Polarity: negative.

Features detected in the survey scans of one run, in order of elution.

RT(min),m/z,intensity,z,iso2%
0.04,174.881,1.1e1,-,-
0.06,136.915,3.0e0,-,-
0.07,145.929,1.3e1,-,-
0.07,150.911,6.1e0,-,-
0.08,115.920,4.1e0,-,-
0.08,128.926,4.1e0,-,-
0.08,116.928,1.7e1,-,-
0.09,118.991,9.1e0,-,-
0.09,159.892,6.1e0,-,-
0.09,144.890,3.0e0,-,-
0.09,416.797,3.0e0,-,-
0.09,101.950,2.0e0,-,-
0.13,695.657,2.0e0,-,-
0.14,117.937,6.1e0,-,-
0.16,156.897,6.1e0,-,-
0.17,134.985,1.6e1,-,-
0.18,206.974,1.6e1,-,-
0.19,160.891,9.1e0,-,-
0.20,129.894,3.0e0,-,-
0.21,263.861,8.6e0,-,-
0.22,116.930,1.8e1,-,-
0.22,182.946,3.0e0,-,-
0.23,103.922,1.3e1,-,-
0.24,102.948,3.1e1,-,-
0.25,146.939,2.2e1,-,-
0.25,129.877,3.0e0,-,-
0.25,156.893,3.0e0,-,-
0.26,134.990,1.8e1,-,-
0.26,159.892,8.1e0,-,-
0.27,183.014,1.2e1,-,-
0.27,161.892,4.7e0,-,-
0.28,307.836,8.1e0,-,-
0.28,129.882,5.1e0,-,-
0.29,217.862,1.4e1,-,-
0.29,379.795,4.0e0,-,-
0.30,469.781,5.3e0,-,-
0.32,430.791,2.0e0,-,-
0.34,367.836,3.0e0,-,-
0.36,103.920,1.0e1,-,-
0.36,178.980,1.3e1,-,-
0.36,117.923,4.1e0,-,-
0.36,130.940,4.1e0,-,-
0.39,129.893,3.0e0,-,-
0.40,116.927,2.2e1,-,-
0.40,217.860,1.0e1,-,-
0.40,177.906,2.0e0,-,-
0.41,115.923,6.1e0,-,-
0.41,609.679,2.0e0,-,-
0.41,190.926,2.0e1,-,-
0.41,161.893,6.1e0,-,-
0.41,151.921,5.1e0,-,-
0.41,165.901,3.0e0,-,-
0.42,145.935,1.2e1,-,-
0.43,190.931,1.7e1,-,-
0.43,180.977,5.2e0,-,-
0.43,336.871,5.1e0,-,-
0.44,217.867,1.1e1,-,-
0.45,162.980,1.6e1,-,-
0.45,100.929,4.6e0,-,-
0.45,611.134,3.0e0,-,-
0.46,164.896,4.6e0,-,-
0.46,134.866,6.1e0,-,-
0.46,114.942,4.1e0,-,-
0.47,174.885,7.1e0,-,-
0.48,116.930,1.8e1,-,-
0.51,146.937,1.6e1,-,-
0.51,190.884,6.1e0,-,-
0.51,471.757,3.0e0,-,-
0.52,103.923,9.1e0,-,-
0.52,229.021,5.1e0,-,-
0.52,161.894,4.1e0,-,-
0.52,102.948,2.6e1,-,-
0.52,101.940,5.1e0,-,-
0.54,134.990,1.1e1,-,-
0.54,205.911,3.0e0,-,-
0.55,102.951,2.7e1,-,-
0.55,233.913,5.1e0,-,-
0.56,116.929,1.6e1,-,-
0.57,183.013,1.3e1,-,-
0.57,164.891,9.1e0,-,-
0.57,128.930,6.1e0,-,-
0.57,159.893,8.1e0,-,-
0.61,217.862,1.1e1,-,-
0.61,156.877,3.0e0,-,-
0.62,467.787,3.0e0,-,-
0.63,194.910,4.1e0,-,-
0.63,160.891,8.1e0,-,-
0.64,115.922,6.1e0,-,-
0.64,210.949,4.1e0,-,-
0.64,362.776,2.0e0,-,-
0.65,144.894,3.0e0,-,-
0.66,116.926,1.6e1,-,-
0.67,162.982,2.9e1,-,-
0.67,183.018,1.7e1,-,-
0.67,134.987,1.6e1,-,-
0.67,103.918,9.1e0,-,-
0.71,602.874,2.8e1,-,-
0.72,442.894,4.2e1,-,-
0.72,1252.700,4.1e1,-,-
0.72,175.961,3.7e1,-,-
0.72,1150.704,3.3e1,1,-
0.72,1363.689,3.0e1,-,-
0.72,1462.672,2.7e1,-,-
0.72,788.794,2.7e1,-,-
0.72,573.852,2.7e1,-,-
0.72,1494.614,2.0e1,-,-
0.72,1493.668,1.7e1,-,-
0.73,1089.799,4.1e1,-,-
0.73,1153.699,2.1e1,-,-
0.74,620.856,3.8e1,-,-
0.74,458.877,2.6e1,-,-
0.74,118.967,4.1e1,-,-
0.86,319.090,2.6e1,-,-
0.88,153.996,3.1e1,-,-
0.88,124.984,2.8e1,-,-
0.89,154.001,2.6e1,-,-
0.90,211.898,4.3e1,-,-
0.91,567.043,4.2e1,-,-
0.91,103.922,2.5e1,-,-
0.91,149.911,2.5e1,-,-
0.92,740.925,1.6e1,-,-
0.92,640.185,1.0e1,-,-
0.93,549.050,3.7e1,-,-
0.93,243.063,2.3e1,-,-
0.93,171.079,2.0e1,-,-
0.94,607.061,3.7e1,-,-
0.95,493.002,3.6e1,-,-
0.96,119.033,3.3e1,-,-
0.96,127.051,3.0e1,-,-
0.96,129.018,3.9e1,-,-
0.96,194.928,3.9e1,-,-
0.96,142.997,3.1e1,-,-
0.96,362.715,3.0e1,-,-
0.97,211.902,3.0e1,-,-
0.97,149.044,2.6e1,-,-
0.98,145.063,2.2e1,-,-
1.00,197.806,2.7e1,-,-
1.00,431.007,1.5e1,-,-
1.00,715.933,9.1e0,-,-
1.01,528.026,3.0e1,-,-
1.01,700.972,2.7e1,-,-
1.01,571.965,1.8e1,-,-
1.01,195.812,1.8e1,-,-
1.02,195.033,1.9e1,-,-
1.02,189.006,1.9e1,-,-
1.02,604.010,1.6e1,-,-
1.03,491.994,3.8e1,-,-
1.03,702.990,8.8e0,-,-
1.04,186.860,1.0e1,-,-
1.05,168.893,1.8e1,-,-
1.05,753.894,1.5e1,-,-
1.05,162.944,6.4e0,-,-
1.05,811.085,6.1e0,-,-
1.06,239.911,1.5e1,-,-
1.07,741.137,1.8e1,-,-
1.07,299.017,1.2e1,-,-
1.07,152.895,1.8e1,-,-
1.07,417.951,8.9e0,-,-
1.07,741.034,8.1e0,-,-
1.09,116.929,1.6e1,-,-
1.09,145.014,1.0e1,-,-
1.10,539.145,2.5e1,-,-
1.10,295.887,7.1e0,-,-
1.11,618.962,2.5e1,-,-
1.11,183.014,2.0e1,-,-
1.11,323.880,1.7e1,-,-
1.11,639.074,1.5e1,-,-
1.11,163.060,1.0e1,-,-
1.12,504.169,4.3e1,-,-
1.12,286.806,2.5e1,-,-
1.12,681.137,6.1e0,-,-
1.12,602.995,2.6e1,-,-
1.13,338.829,1.3e1,-,-
1.14,146.045,1.0e1,-,-
1.15,261.070,1.9e1,-,-
1.15,781.243,1.1e1,-,-
1.16,644.178,1.9e1,-,-
1.16,655.017,9.1e0,-,-
1.16,132.875,8.1e0,-,-
1.17,173.005,7.1e0,-,-
1.17,299.027,3.0e0,-,-
1.18,741.130,1.2e1,-,-
1.18,117.927,7.1e0,-,-
1.19,602.984,2.6e1,-,-
1.19,393.852,5.1e0,-,-
1.19,216.944,4.1e0,-,-
1.19,170.964,3.0e0,-,-
1.20,644.173,1.8e1,-,-
1.20,142.997,1.7e1,-,-
1.20,102.950,8.2e0,-,-
1.21,555.921,3.0e0,-,-
1.22,567.048,1.0e1,-,-
1.23,306.074,1.1e1,-,-
1.25,617.959,1.5e1,-,-
1.25,604.072,6.5e0,-,-
1.26,342.105,7.1e0,-,-
1.26,104.926,3.0e0,-,-
1.28,133.008,1.2e1,-,-
1.28,134.869,9.1e0,-,-
1.29,524.937,9.1e0,-,-
